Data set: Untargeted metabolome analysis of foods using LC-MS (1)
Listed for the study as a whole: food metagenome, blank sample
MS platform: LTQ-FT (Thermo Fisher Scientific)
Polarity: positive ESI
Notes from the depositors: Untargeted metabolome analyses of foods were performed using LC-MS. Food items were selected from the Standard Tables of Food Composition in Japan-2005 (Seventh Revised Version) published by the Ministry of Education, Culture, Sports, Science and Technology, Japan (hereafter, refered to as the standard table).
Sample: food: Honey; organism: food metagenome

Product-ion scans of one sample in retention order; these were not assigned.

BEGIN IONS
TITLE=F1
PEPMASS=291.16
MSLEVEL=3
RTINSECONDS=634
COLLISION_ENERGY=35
274.1801 12
273.1327 100
256.2199 9
255.1327 7
225.1076 51
147.1031 10
130.0412 5
127.9894 8
END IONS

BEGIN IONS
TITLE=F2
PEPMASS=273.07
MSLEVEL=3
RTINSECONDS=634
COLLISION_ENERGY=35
256.1938 26
255.2263 20
238.0460 6
237.3219 5
225.1557 100
212.2417 4
207.9554 7
164.1608 3
145.8256 6
129.0666 3
128.0599 39
111.0629 4
END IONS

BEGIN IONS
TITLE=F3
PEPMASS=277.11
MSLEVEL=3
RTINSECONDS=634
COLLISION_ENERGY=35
260.2163 11
259.1330 100
242.1487 6
241.1180 17
211.1292 10
193.0551 5
END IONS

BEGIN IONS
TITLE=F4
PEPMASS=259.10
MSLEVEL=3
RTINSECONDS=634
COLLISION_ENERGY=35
242.1543 28
241.1746 51
224.1232 7
223.1047 87
214.2080 4
213.1339 48
211.1361 100
181.1027 8
146.0480 14
127.8722 5
116.0103 3
115.0325 12
END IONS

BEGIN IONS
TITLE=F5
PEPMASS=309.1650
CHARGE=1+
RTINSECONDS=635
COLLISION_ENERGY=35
291.1579 100
273.1205 25
225.1227 7
END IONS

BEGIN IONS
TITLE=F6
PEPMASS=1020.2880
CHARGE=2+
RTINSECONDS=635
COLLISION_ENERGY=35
1999.9259 13
1997.7836 20
1988.5150 11
1985.5419 100
1982.4899 20
1979.1262 13
1974.8259 70
1972.9475 7
1971.7545 38
1965.8920 38
1956.5277 7
1947.7101 13
1935.4576 7
1931.3319 22
1891.8181 10
1869.0697 9
1848.7535 11
1776.7975 15
END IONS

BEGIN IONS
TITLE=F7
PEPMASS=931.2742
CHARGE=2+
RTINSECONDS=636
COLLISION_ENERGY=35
1824.6163 16
1823.6228 100
1823.0222 8
1727.7233 6
846.2800 13
778.5067 4
762.4573 6
678.5463 3
END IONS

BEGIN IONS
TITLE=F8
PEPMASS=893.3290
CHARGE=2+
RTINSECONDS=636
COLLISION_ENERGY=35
1783.7664 8
1772.0302 11
1748.0476 10
1746.5177 16
1670.6512 100
1405.2678 13
1049.8538 19
834.1414 17
828.0638 32
808.1261 21
802.3369 21
773.6525 18
756.7822 31
748.9708 9
731.4853 60
730.7281 12
713.1117 9
588.7491 22
END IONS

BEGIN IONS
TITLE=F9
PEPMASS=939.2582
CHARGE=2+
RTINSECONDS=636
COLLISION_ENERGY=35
1878.5984 4
1840.6155 15
1839.7013 100
1838.8611 47
1810.0826 9
1803.4041 3
1796.6324 12
1661.8524 4
828.4836 3
END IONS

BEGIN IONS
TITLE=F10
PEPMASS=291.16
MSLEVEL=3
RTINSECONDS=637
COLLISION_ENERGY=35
274.1360 8
273.1302 100
256.2353 6
255.1932 6
225.1212 47
147.0670 12
128.1018 5
END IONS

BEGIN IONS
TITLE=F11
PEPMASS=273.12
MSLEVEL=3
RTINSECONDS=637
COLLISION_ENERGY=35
256.2263 15
255.1522 10
238.1295 3
225.1791 100
212.2627 5
146.0581 11
129.8842 5
128.8894 5
127.9803 14
END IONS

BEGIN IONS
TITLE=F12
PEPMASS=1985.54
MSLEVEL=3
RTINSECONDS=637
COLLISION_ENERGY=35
1982.2654 20
1976.8401 11
1974.8486 53
1973.4670 100
1970.8811 67
1967.6130 11
1959.0798 6
1953.2151 7
1943.9077 8
1937.9207 77
1930.1255 7
1920.1731 34
1910.5242 42
1901.1790 16
1877.4695 12
1835.4602 6
1802.1990 22
1742.1155 7
END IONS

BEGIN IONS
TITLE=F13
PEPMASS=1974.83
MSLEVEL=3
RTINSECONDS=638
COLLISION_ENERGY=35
1969.6980 4
1969.0769 29
1963.6975 77
1960.8853 11
1957.9788 100
1957.0874 9
1955.8887 4
1954.6670 4
1949.6096 15
1937.1047 8
1932.1707 17
1920.5393 6
1909.3611 5
1898.5535 60
1882.1941 4
1858.9102 6
1830.2432 7
1709.0969 4
END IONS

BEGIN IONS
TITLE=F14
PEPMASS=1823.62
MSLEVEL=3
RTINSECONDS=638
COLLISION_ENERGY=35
1816.8942 3
1790.6420 16
1763.8898 12
1733.9828 8
1724.3920 3
1662.1665 5
1661.5651 100
1643.4489 14
1481.5516 5
1319.2991 6
1277.6881 6
END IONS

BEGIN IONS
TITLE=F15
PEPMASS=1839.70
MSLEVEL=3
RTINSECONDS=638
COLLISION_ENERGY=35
1836.2244 3
1830.5045 88
1802.7518 4
1786.2911 35
1779.6625 4
1749.6331 13
1742.1334 3
1677.5778 100
1335.4818 11
1097.9246 5
1076.3403 4
1011.4010 7
END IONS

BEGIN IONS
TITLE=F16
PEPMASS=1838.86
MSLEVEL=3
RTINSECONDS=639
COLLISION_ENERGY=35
1825.8993 25
1821.0468 40
1820.1349 100
1816.4858 40
1812.6156 4
1810.8842 12
1796.1407 9
1795.4233 10
1794.4159 4
1784.8695 11
1770.9877 4
1766.2360 42
1749.4823 7
1741.1327 7
1738.8724 50
1695.2537 6
1612.5253 40
END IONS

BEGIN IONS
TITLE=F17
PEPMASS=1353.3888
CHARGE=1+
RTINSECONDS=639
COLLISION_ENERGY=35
1335.4852 6
1293.4648 100
1263.5068 22
1262.8516 3
1233.4464 14
1191.4257 59
1173.4260 25
1029.3026 4
1011.2931 13
867.1523 4
849.2550 5
END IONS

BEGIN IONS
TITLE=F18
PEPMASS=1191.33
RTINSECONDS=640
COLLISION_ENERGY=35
1173.2402 6
1131.3427 100
1101.3600 8
1071.4266 9
1029.3820 18
1011.2887 27
867.3300 5
849.3376 11
END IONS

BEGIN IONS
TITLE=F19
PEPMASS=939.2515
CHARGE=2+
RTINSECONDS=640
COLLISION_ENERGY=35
1874.5939 7
1865.5834 10
1862.4135 3
1857.1471 33
1845.7424 6
1840.8595 16
1840.2355 4
1839.5931 100
END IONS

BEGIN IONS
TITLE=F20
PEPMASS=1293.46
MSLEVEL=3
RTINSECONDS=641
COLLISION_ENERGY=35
1233.5192 100
1173.3254 12
1131.3118 4
1011.2802 14
END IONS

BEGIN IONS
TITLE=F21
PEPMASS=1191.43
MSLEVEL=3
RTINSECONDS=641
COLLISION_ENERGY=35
1131.3964 100
1101.3842 14
1029.4966 14
1012.5536 4
1011.2559 10
969.3748 8
849.2692 7
END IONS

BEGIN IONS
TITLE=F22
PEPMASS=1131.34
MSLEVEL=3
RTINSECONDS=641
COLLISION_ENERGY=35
1071.4929 100
1011.4978 5
END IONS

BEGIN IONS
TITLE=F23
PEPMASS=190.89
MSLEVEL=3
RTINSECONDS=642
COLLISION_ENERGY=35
122.8733 100
END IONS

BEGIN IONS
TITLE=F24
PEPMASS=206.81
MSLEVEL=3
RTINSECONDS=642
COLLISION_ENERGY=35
122.8785 100
END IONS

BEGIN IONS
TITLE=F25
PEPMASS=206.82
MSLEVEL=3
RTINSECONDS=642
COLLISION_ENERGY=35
122.8872 100
END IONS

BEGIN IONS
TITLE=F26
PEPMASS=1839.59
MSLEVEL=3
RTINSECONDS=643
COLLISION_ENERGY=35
1835.9031 4
1833.2291 5
1788.9460 10
1779.6769 8
1767.1927 10
1699.5411 4
1677.6339 100
1659.5687 6
1335.5876 5
END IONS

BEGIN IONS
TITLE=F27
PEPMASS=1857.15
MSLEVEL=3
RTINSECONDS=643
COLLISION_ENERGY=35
1854.0553 7
1848.8081 4
1843.9387 5
1832.5063 4
1828.8934 3
1794.3114 4
1774.5585 100
1768.1790 4
1749.0321 4
1702.2098 4
END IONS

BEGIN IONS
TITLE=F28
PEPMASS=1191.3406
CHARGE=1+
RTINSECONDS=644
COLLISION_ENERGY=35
1131.4023 100
1101.5579 9
1071.3158 6
1029.4290 24
1011.3872 26
867.4221 8
849.2086 9
END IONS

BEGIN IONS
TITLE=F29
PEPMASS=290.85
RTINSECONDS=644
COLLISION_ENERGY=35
206.7686 100
END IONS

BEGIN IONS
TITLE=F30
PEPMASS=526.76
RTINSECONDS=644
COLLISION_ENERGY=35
508.1960 4
442.6840 100
442.0248 11
406.2439 8
388.1410 6
375.1288 5
358.7062 23
290.8647 9
END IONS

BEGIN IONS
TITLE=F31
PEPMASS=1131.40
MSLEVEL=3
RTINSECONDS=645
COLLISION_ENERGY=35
1071.4410 100
1011.3440 8
969.4614 3
848.9232 5
END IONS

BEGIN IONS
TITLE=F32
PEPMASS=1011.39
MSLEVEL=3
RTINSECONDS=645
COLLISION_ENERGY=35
849.4702 100
END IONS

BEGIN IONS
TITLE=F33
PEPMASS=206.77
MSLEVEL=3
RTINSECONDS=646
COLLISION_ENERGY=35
122.8145 100
END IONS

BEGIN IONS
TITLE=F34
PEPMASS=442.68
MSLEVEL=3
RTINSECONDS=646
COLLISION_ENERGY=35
358.8380 63
290.7793 100
289.0023 4
274.7866 15
206.9789 7
END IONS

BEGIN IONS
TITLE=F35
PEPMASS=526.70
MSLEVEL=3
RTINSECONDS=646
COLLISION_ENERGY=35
442.6940 100
374.6014 21
359.0232 35
290.6516 8
END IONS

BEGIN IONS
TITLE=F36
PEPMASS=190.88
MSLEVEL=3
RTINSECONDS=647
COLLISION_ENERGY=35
122.7558 100
END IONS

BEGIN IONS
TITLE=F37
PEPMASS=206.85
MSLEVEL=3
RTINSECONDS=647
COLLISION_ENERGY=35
122.8035 100
END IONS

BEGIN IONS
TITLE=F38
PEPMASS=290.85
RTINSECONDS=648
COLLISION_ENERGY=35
206.8115 100
END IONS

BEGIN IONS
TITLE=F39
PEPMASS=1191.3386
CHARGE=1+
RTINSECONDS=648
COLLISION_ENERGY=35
1173.4021 5
1132.4409 3
1131.3829 100
1101.3376 10
1071.3387 10
1029.3828 43
1011.4083 29
867.3539 5
849.1864 7
687.2759 6
END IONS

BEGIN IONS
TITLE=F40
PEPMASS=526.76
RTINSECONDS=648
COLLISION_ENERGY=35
508.3267 31
458.7249 16
458.0914 12
437.3239 8
436.1414 4
407.3622 6
406.1927 19
374.3885 17
364.2995 5
358.7593 100
346.2689 13
274.8913 20
END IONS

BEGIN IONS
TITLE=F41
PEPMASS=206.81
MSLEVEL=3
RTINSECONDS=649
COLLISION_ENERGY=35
122.8495 100
END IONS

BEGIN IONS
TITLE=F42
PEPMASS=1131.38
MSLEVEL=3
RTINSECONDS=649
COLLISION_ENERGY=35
1071.4810 100
1011.4596 7
969.3971 5
849.6499 5
END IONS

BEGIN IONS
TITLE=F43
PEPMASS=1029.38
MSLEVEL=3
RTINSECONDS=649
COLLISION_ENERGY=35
1011.3877 7
969.4932 100
968.8527 6
867.6892 9
849.2742 5
807.3577 14
368.2223 26
END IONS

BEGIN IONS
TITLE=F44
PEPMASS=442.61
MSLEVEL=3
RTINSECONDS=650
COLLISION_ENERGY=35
358.7466 40
290.8199 100
274.9300 13
207.1039 7
END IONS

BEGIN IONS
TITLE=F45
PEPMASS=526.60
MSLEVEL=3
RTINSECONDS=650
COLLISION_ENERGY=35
442.5430 100
374.0244 20
358.7062 75
END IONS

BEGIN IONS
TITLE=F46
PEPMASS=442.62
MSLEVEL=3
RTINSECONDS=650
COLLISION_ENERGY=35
359.0316 100
358.4026 29
343.1054 27
291.0141 80
274.7860 15
END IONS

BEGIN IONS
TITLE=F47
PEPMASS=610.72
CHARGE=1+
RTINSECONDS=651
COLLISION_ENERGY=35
574.6446 5
550.2689 8
526.6123 100
525.9478 11
495.6530 3
473.4695 13
467.4498 3
458.4169 4
447.2244 9
429.0886 6
END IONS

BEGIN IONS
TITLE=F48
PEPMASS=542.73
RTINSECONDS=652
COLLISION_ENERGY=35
524.1853 11
458.4975 100
457.8907 5
422.2366 4
374.6653 9
362.2892 4
290.8484 14
END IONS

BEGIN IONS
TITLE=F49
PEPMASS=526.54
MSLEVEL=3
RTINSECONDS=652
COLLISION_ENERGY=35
442.5925 100
441.8944 16
374.7563 3
358.6513 7
290.9231 13
END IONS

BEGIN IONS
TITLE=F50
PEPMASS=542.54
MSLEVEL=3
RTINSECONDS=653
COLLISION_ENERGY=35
458.5330 100
290.6830 12
END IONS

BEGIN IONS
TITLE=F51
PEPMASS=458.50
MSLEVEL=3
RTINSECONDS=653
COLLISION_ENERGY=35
374.7643 24
374.0627 5
290.7325 100
206.7322 12
END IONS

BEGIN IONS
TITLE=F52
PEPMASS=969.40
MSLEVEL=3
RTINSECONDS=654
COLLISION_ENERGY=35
951.4026 19
909.4831 100
367.1891 30
END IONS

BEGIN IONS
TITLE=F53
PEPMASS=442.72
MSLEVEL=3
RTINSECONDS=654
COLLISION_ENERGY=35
358.7082 51
290.8213 100
275.0561 11
207.0898 3
END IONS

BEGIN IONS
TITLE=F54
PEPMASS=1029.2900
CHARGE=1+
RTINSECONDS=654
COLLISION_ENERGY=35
1011.3982 18
970.5886 9
969.2675 100
939.2950 6
909.1241 4
876.3689 7
868.5599 3
867.4240 44
850.5480 4
849.4034 35
704.8925 5
294.9512 4
END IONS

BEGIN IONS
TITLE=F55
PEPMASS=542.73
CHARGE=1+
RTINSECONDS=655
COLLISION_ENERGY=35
526.0977 19
525.1153 28
524.1779 85
506.3060 15
482.5007 14
472.1736 7
452.5116 9
434.2536 8
423.2764 32
422.2291 33
418.1132 6
404.2961 11
380.1404 73
374.8772 26
374.2702 100
362.0991 48
291.2627 27
206.8293 23
END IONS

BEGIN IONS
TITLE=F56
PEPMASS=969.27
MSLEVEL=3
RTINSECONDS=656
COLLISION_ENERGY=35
951.3179 5
909.3204 100
849.4669 10
483.2643 6
370.2633 9
END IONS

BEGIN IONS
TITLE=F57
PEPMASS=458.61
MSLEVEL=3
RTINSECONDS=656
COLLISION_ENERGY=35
374.7142 28
290.8231 100
206.8528 8
END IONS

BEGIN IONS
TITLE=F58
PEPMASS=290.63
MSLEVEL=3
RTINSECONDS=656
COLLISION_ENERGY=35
213.4185 20
206.8550 100
122.7159 4
END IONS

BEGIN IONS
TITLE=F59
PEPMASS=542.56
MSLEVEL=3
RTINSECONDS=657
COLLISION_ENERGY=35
458.7658 100
374.4605 21
END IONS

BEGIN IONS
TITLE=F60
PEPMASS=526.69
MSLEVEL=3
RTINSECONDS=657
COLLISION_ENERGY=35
442.8490 100
403.1257 19
374.7587 31
291.1990 5
274.8983 9
203.7212 4
END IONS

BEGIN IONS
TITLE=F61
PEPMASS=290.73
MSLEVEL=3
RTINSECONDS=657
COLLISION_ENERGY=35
206.7983 100
END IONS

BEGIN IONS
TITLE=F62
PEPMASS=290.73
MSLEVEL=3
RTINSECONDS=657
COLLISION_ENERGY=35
206.8456 100
END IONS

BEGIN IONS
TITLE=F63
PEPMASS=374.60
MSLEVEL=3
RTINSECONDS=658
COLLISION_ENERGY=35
357.0143 14
290.8454 100
END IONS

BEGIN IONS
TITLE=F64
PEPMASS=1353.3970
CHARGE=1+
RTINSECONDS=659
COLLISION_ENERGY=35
1191.3923 100
1173.4005 4
END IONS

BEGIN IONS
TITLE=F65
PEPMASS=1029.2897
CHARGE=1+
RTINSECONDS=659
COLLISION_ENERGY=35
1011.5227 6
970.4596 32
969.3523 100
940.3160 10
939.3256 21
909.4467 5
868.4413 41
867.2880 61
850.4586 14
849.3529 30
706.3486 4
705.2422 10
687.2056 6
END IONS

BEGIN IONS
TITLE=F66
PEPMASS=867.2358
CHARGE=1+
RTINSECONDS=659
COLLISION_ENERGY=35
849.5500 4
848.6180 5
826.5040 4
807.3253 36
782.3484 6
780.3056 4
760.2271 4
721.1541 9
705.3111 100
690.3355 5
687.3674 6
544.3007 5
543.2060 16
END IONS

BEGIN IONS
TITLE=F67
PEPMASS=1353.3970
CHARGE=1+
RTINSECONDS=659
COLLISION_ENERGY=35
1192.4244 60
1191.4160 100
1173.4332 4
END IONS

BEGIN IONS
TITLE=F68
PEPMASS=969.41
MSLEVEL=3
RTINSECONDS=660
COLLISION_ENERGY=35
951.1522 10
939.5604 3
909.3817 100
849.3080 5
442.7678 4
END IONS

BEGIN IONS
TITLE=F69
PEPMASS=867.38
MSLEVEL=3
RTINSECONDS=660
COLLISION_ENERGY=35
807.4555 65
747.5563 32
705.3210 100
648.0753 12
END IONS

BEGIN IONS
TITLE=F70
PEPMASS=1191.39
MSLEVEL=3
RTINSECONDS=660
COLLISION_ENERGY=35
1131.3710 100
1071.4126 10
1029.5398 14
1011.4392 19
849.2495 9
END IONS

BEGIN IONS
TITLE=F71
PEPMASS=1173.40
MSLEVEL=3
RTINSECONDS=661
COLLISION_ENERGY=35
1101.5466 5
1011.3716 100
849.5437 4
687.1299 33
END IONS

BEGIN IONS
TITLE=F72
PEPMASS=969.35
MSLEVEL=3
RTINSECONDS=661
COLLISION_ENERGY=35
910.3527 4
909.3663 100
849.4180 12
807.1336 3
END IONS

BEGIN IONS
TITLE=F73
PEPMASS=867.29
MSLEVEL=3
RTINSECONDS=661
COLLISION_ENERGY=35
807.1780 58
705.3839 95
687.4741 100
615.4266 14
363.2983 93
END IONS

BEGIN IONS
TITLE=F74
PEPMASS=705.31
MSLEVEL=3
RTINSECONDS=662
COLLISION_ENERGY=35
645.5590 48
543.2278 100
410.4019 7
407.3456 14
273.9910 11
END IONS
